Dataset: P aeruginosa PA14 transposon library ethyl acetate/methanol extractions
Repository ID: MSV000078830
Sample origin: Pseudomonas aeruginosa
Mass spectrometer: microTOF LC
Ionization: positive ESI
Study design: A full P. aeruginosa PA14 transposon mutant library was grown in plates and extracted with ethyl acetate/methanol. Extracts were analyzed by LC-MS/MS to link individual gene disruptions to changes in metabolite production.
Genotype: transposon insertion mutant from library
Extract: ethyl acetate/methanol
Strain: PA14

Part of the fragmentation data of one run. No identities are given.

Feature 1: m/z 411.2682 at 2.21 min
large (>30%):
213.123
medium (5-30%):
110.076, 116.069, 169.131, 171.149, 197.099, 214.127, 215.139, 249.090, 251.106, 258.174, 260.155, 274.197, 307.667, 332.126
small (<5%):
70.062, 86.096, 129.122, 235.108, 237.087, 239.132, 302.213, 310.086

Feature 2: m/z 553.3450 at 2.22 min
large (>30%):
244.130
medium (5-30%):
147.074, 169.136, 183.150, 211.143, 212.104, 229.153, 245.130, 264.200, 310.139, 310.212, 327.169
small (<5%):
70.068, 246.132, 343.196, 440.262

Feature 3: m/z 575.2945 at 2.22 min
large (>30%):
120.082, 198.126, 217.131, 226.120, 245.126, 428.212
medium (5-30%):
70.063, 187.119, 195.109, 199.114, 213.118, 229.146, 234.110, 244.126, 309.155, 310.120, 314.138, 331.163, 332.161, 347.730, 350.207, 358.164, 361.157, 383.176, 410.188, 429.218, 430.213, 575.292

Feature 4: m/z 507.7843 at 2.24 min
large (>30%):
213.126, 217.119, 266.126, 314.173, 345.165, 363.181, 474.209
medium (5-30%):
70.067, 101.072, 110.074, 155.095, 169.131, 181.094, 191.087, 208.108, 218.120, 237.114, 249.094, 286.136, 300.156, 315.167, 328.681, 337.690, 346.159, 364.178, 446.218, 473.233, 491.239

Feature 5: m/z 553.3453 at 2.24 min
large (>30%):
244.130
medium (5-30%):
147.077, 169.127, 183.148, 211.144, 245.131, 310.214
small (<5%):
130.052, 227.103

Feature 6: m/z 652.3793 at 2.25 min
large (>30%):
208.109, 217.120, 314.172, 339.201
medium (5-30%):
180.112, 181.094, 183.154, 184.154, 185.124, 195.115, 209.107, 211.138, 226.121, 243.131, 244.132, 296.164, 315.174, 321.196, 322.171, 328.223, 340.218, 353.231, 391.233, 393.159, 419.234, 427.244, 609.661, 634.372

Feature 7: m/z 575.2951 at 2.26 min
large (>30%):
217.132, 245.129, 331.162, 428.217
medium (5-30%):
70.064, 115.085, 120.083, 138.056, 175.125, 178.132, 185.158, 226.121, 229.120, 234.106, 246.138, 259.148, 263.147, 313.158, 314.151, 318.140, 332.167, 335.083, 404.667, 420.212, 429.222, 470.248, 473.247, 568.245

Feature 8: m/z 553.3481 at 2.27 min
large (>30%):
244.130
medium (5-30%):
130.050, 147.077, 183.149, 211.144, 227.103, 245.130

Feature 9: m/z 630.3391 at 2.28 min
large (>30%):
244.129
medium (5-30%):
147.077, 222.129, 240.133, 245.133, 369.194, 387.195, 391.200
small (<5%):
130.050, 304.168

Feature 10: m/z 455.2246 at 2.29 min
large (>30%):
181.096, 183.110, 209.092, 211.142
medium (5-30%):
84.045, 84.084, 118.088, 129.107, 169.146, 184.123, 199.096, 220.148, 226.126, 229.124, 230.142, 244.160, 245.132, 247.054, 252.122, 255.133, 258.174, 272.132, 278.126, 299.163, 311.277, 357.202, 360.201, 438.675

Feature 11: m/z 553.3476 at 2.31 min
large (>30%):
244.130
medium (5-30%):
147.077, 183.148, 211.144, 227.102, 245.130
small (<5%):
310.213

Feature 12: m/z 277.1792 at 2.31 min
large (>30%):
70.066, 84.046, 86.098, 98.060, 169.133, 183.147, 211.142, 227.102
medium (5-30%):
71.009, 72.082, 85.046, 91.056, 109.076, 115.091, 126.055, 130.049, 131.056, 137.074, 141.151, 147.076, 151.117, 165.140, 167.151, 184.153, 212.155, 228.105, 244.134, 264.206

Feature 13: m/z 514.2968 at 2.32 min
large (>30%):
155.080, 284.124, 415.217
medium (5-30%):
70.067, 72.082, 102.055, 127.087, 141.068, 159.078, 169.132, 187.075, 197.127, 214.124, 229.126, 243.131, 244.139, 254.152, 256.130, 261.144, 285.119, 302.134, 318.169, 351.203, 355.196, 383.193, 397.205, 416.230, 514.292

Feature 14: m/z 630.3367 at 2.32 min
large (>30%):
244.132, 415.218
medium (5-30%):
86.096, 121.089, 169.138, 185.167, 186.113, 201.080, 225.102, 227.103, 240.131, 241.147, 245.137, 292.111, 314.162, 327.180, 357.210, 361.205, 369.194, 391.190, 393.273, 417.225, 420.172, 427.257, 459.228, 538.782, 563.181, 630.329

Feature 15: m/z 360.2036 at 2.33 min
large (>30%):
70.067, 229.154
medium (5-30%):
102.055, 104.056, 132.101, 150.061, 161.072, 171.072, 181.096, 183.106, 184.171, 185.054, 187.080, 198.046, 199.123, 202.120, 210.097, 211.144, 217.133, 230.159, 238.157, 243.091, 244.142, 249.090, 263.139, 272.153, 325.216, 350.171

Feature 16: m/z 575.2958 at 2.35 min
large (>30%):
120.081, 217.133, 245.128, 331.163, 428.216
medium (5-30%):
70.066, 101.072, 126.055, 167.117, 198.126, 216.095, 218.142, 226.122, 234.109, 246.128, 313.153, 314.134, 323.169, 332.166, 341.189, 342.180, 410.207, 411.181, 429.223, 575.294
small (<5%):
213.134, 235.112, 324.164

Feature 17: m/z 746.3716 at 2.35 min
large (>30%):
217.135, 226.158, 244.164, 682.355
medium (5-30%):
114.055, 129.100, 147.114, 167.081, 195.079, 256.161, 259.076, 279.127, 292.125, 303.700, 328.139, 341.719, 356.129, 475.199, 488.277, 503.181, 683.357, 728.320
small (<5%):
241.131, 293.130, 343.229, 430.690, 474.255, 684.349

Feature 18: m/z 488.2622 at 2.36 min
large (>30%):
120.081, 217.133, 244.131, 245.126, 341.179
medium (5-30%):
70.065, 86.102, 130.053, 147.074, 195.078, 203.137, 211.141, 218.132, 226.134, 229.156, 233.126, 234.132, 236.126, 243.135, 248.109, 261.133, 279.136, 304.945, 310.098, 324.160, 373.211, 439.517, 469.129

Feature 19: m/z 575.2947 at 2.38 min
large (>30%):
120.083, 217.133, 226.116, 245.128, 331.161, 428.214
medium (5-30%):
70.067, 175.087, 186.174, 198.127, 216.098, 218.132, 234.108, 244.122, 279.137, 284.122, 314.134, 323.180, 324.171, 332.158, 342.191, 359.206, 364.666, 429.216, 430.187, 470.221, 562.759, 575.296

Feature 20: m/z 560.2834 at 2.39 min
large (>30%):
245.116
medium (5-30%):
120.083, 141.103, 169.099, 246.120, 316.166
small (<5%):
217.136, 392.183

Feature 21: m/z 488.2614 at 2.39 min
large (>30%):
147.078, 217.136, 244.130, 245.126, 341.181
medium (5-30%):
120.082, 126.055, 218.136, 227.102, 228.137, 229.148, 246.126, 261.129, 279.137, 324.160, 342.184
small (<5%):
128.883, 159.072, 195.119

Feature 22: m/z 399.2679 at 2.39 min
large (>30%):
229.156
medium (5-30%):
70.068, 86.096, 121.082, 132.108, 143.118, 183.145, 230.161, 267.158, 325.987
small (<5%):
116.078, 136.071, 141.060, 180.128, 204.128, 207.090, 211.139, 213.159, 215.141, 393.248

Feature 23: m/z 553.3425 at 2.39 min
large (>30%):
211.144, 212.110, 229.155, 230.115, 245.113
medium (5-30%):
120.083, 133.062, 155.086, 183.150, 184.109, 195.077, 199.111, 199.172, 226.117, 227.102, 228.134, 231.118, 244.130, 249.120, 281.100, 283.157, 309.148, 310.151, 325.191, 326.191, 342.179, 343.187, 440.247

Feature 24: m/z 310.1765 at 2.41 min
large (>30%):
70.065, 147.114, 217.133, 244.167
medium (5-30%):
84.083, 96.011, 104.055, 120.085, 127.052, 128.074, 129.103, 130.088, 131.048, 144.081, 153.108, 169.984, 180.085, 185.098, 190.997, 209.139, 210.078, 211.093, 218.132, 226.150, 227.115, 239.113, 245.163, 300.171

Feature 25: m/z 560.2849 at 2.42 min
large (>30%):
169.098, 245.115
medium (5-30%):
120.083, 141.103, 246.116, 298.152, 316.165, 392.181
small (<5%):
360.195

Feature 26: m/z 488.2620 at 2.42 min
large (>30%):
120.083, 211.146, 217.134, 244.130, 245.128, 341.182
medium (5-30%):
70.064, 71.074, 89.072, 101.072, 126.060, 127.088, 130.046, 136.079, 147.075, 181.113, 183.150, 196.122, 201.134, 202.148, 218.136, 233.130, 234.142, 243.119, 246.126, 261.133, 272.122, 342.195

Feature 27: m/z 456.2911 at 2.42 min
large (>30%):
115.086, 197.130, 226.121, 242.150, 243.134, 260.160, 340.188, 357.212
medium (5-30%):
70.066, 84.044, 122.101, 169.134, 184.145, 198.124, 208.099, 211.140, 213.122, 225.121, 227.109, 238.108, 244.135, 245.120, 263.138, 298.182, 307.169, 325.184, 358.218, 421.244

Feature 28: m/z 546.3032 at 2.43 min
large (>30%):
233.128, 261.123
medium (5-30%):
116.071, 130.065, 136.074, 143.115, 144.120, 171.113, 226.105, 234.130, 262.126, 268.168, 273.108, 279.134, 314.174, 376.186
small (<5%):
118.071, 120.081, 155.085, 178.030, 192.073, 213.122, 229.152, 263.134, 284.121, 285.154, 302.113, 310.052

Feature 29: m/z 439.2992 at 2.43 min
large (>30%):
183.149, 229.154, 326.199
medium (5-30%):
70.065, 86.098, 91.056, 116.068, 117.069, 126.055, 159.096, 167.149, 169.157, 201.107, 211.144, 212.155, 213.126, 217.118, 222.129, 223.137, 226.107, 228.125, 236.127, 244.165, 268.162, 274.123, 306.141, 324.228, 352.213

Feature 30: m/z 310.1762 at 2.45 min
large (>30%):
70.066, 120.081, 147.115, 217.135, 244.166, 300.170
medium (5-30%):
71.072, 84.082, 86.096, 104.051, 129.105, 130.086, 209.130, 218.137, 226.160, 245.165
small (<5%):
112.116, 121.089, 125.069, 153.092, 163.084, 181.096, 211.126, 227.151, 282.169

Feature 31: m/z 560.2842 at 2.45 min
large (>30%):
169.097, 245.115
medium (5-30%):
120.079, 141.102, 217.134, 246.118, 263.137, 316.163, 360.193, 392.181
small (<5%):
213.158, 229.149, 298.153

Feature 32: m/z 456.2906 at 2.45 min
large (>30%):
197.129, 198.124, 226.117, 242.151, 243.136, 340.182, 357.215
medium (5-30%):
70.066, 98.064, 116.074, 153.140, 169.136, 171.075, 196.122, 199.126, 227.124, 240.109, 244.132, 246.125, 260.162, 263.138, 273.090, 294.155, 325.182, 358.210, 360.194, 374.234, 375.838

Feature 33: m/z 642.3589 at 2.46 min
large (>30%):
115.085, 198.126, 226.119, 355.161, 472.242
medium (5-30%):
143.119, 147.073, 159.112, 161.128, 185.159, 229.151, 240.089, 258.103, 294.151, 302.175, 342.237, 352.202, 356.144, 358.157, 360.201, 375.176, 412.182, 423.170, 431.219, 455.230, 473.242, 474.235, 611.299

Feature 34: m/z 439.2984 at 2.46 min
large (>30%):
183.150, 211.146, 229.155, 326.213
medium (5-30%):
70.067, 86.098, 97.076, 120.082, 126.058, 137.077, 138.131, 181.139, 182.107, 195.061, 212.145, 213.126, 226.146, 230.163, 241.108, 244.056, 249.099, 255.172, 259.117, 292.127, 297.154, 325.228, 327.210, 337.139

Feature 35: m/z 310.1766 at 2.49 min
large (>30%):
120.083, 147.116, 217.135, 244.167
medium (5-30%):
70.066, 84.078, 104.054, 108.091, 115.085, 121.084, 125.077, 129.103, 130.091, 131.143, 148.118, 153.100, 158.087, 169.097, 181.096, 209.130, 218.142, 226.156, 227.140, 245.165, 255.117, 300.165
small (<5%):
186.035, 193.099

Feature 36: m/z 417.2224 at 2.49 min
large (>30%):
127.088, 155.082
medium (5-30%):
70.066, 102.055, 103.049, 120.083, 128.088, 156.078, 217.136, 229.151, 233.100, 244.156, 263.137, 265.165, 274.153
small (<5%):
116.075, 192.082, 209.116, 218.143, 225.122, 245.129, 267.119, 285.972, 301.007, 345.085

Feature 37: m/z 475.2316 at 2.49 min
large (>30%):
229.155
medium (5-30%):
171.077, 183.151, 219.079
small (<5%):
230.159

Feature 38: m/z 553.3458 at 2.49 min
large (>30%):
212.106, 229.155
medium (5-30%):
70.067, 167.079, 183.150, 184.113, 200.141, 211.146, 230.147, 239.136, 245.130, 264.138, 267.127, 268.135, 294.157, 309.152, 310.144, 325.188, 326.186, 327.170, 343.201, 440.251, 442.234
small (<5%):
116.071, 213.099, 237.116, 441.251, 489.270

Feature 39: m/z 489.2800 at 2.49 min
large (>30%):
136.074, 183.149, 211.145, 233.128, 245.130, 261.124, 279.137
medium (5-30%):
70.067, 102.055, 116.070, 120.081, 126.055, 153.993, 169.121, 184.156, 201.131, 212.143, 217.135, 229.154, 234.124, 255.111, 262.115, 263.136, 264.141, 280.126, 374.210, 375.199, 376.186

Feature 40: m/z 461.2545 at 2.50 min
large (>30%):
157.099, 229.154, 263.138
medium (5-30%):
70.065, 104.052, 158.095, 169.132, 170.059, 183.143, 185.116, 197.127, 205.098, 230.158, 233.090, 273.153, 360.193, 361.207
small (<5%):
71.068, 83.060, 159.096, 167.113, 196.131, 246.142, 251.141, 264.132, 310.176, 353.135, 376.160

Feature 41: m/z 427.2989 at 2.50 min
large (>30%):
169.133, 183.147, 197.127, 211.143, 215.139
medium (5-30%):
70.067, 98.064, 116.071, 170.132, 185.164, 216.142, 229.156
small (<5%):
86.092, 154.072, 166.060, 212.144, 245.123

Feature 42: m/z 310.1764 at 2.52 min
large (>30%):
120.082, 147.114, 217.135, 244.168
medium (5-30%):
70.066, 84.081, 104.051, 129.100, 130.091, 181.099, 218.140, 226.156, 227.143, 245.168, 282.159, 300.175
small (<5%):
116.051, 121.083, 148.114, 153.101, 294.190

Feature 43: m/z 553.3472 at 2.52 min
large (>30%):
212.104, 229.156
medium (5-30%):
167.083, 183.150, 184.110, 195.076, 211.144, 230.159, 267.134, 309.146, 325.188, 326.177, 343.198, 440.251
small (<5%):
70.065, 86.097, 308.160, 310.149

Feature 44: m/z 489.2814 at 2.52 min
large (>30%):
136.076, 183.149, 211.144, 233.130, 261.124
medium (5-30%):
86.097, 116.072, 126.055, 184.150, 212.146, 229.152, 234.132, 245.131, 262.121, 263.140, 279.132, 374.206, 376.184
small (<5%):
70.066, 217.132, 280.139

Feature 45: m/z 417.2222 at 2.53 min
large (>30%):
120.083, 127.088, 155.084
medium (5-30%):
70.068, 110.074, 116.071, 128.084, 217.133, 246.128, 256.141, 263.138, 264.138, 269.061, 274.155, 289.005, 414.198
small (<5%):
109.080, 182.058, 188.066, 189.082, 210.098, 212.137, 218.138, 244.176, 245.132, 245.223, 284.122, 361.145

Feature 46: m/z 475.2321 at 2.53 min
large (>30%):
219.080, 229.155
medium (5-30%):
70.066, 104.054, 171.076, 213.122, 230.155, 360.189
small (<5%):
97.069, 129.105, 154.072, 183.149, 185.089, 212.100, 220.082, 231.167, 244.159, 247.057, 265.165, 323.162, 367.154, 373.199, 458.192, 464.887

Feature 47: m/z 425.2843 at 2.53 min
large (>30%):
169.133, 183.151, 185.166, 197.125, 211.143, 215.140
medium (5-30%):
70.066, 86.096, 98.064, 104.054, 116.071, 126.048, 140.146, 144.089, 153.061, 166.118, 170.134, 175.066, 205.140, 212.141, 213.079, 223.070, 264.190, 310.203, 312.234, 313.217, 365.080, 388.473

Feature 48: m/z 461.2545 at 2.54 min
large (>30%):
229.156, 263.138, 360.190
medium (5-30%):
70.065, 72.082, 114.091, 141.068, 148.103, 153.136, 157.101, 166.082, 169.134, 196.110, 197.124, 244.156, 264.143, 279.159, 348.682, 361.208, 461.253
small (<5%):
98.064, 120.081, 195.109, 205.099, 230.161, 231.109, 315.146, 452.222

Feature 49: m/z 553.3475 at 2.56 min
large (>30%):
229.156
medium (5-30%):
167.081, 183.150, 184.110, 195.076, 211.147, 212.105, 230.158, 239.139, 267.136, 308.161, 309.149, 325.189, 326.183, 343.199, 440.251
small (<5%):
213.105

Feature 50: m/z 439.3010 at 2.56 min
large (>30%):
183.150, 211.145, 229.156, 326.208
medium (5-30%):
70.067, 86.097, 116.073, 126.058, 212.145, 230.159, 327.212
small (<5%):
184.155

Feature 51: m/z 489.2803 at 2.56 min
large (>30%):
136.076, 183.150, 211.144, 217.133, 229.154, 233.126, 245.130, 261.125, 263.140, 279.134
medium (5-30%):
70.069, 120.074, 126.055, 191.072, 212.100, 235.142, 244.126, 246.132, 247.047, 262.112, 290.149, 341.178, 342.199, 345.927, 375.209, 376.187, 386.040, 470.830
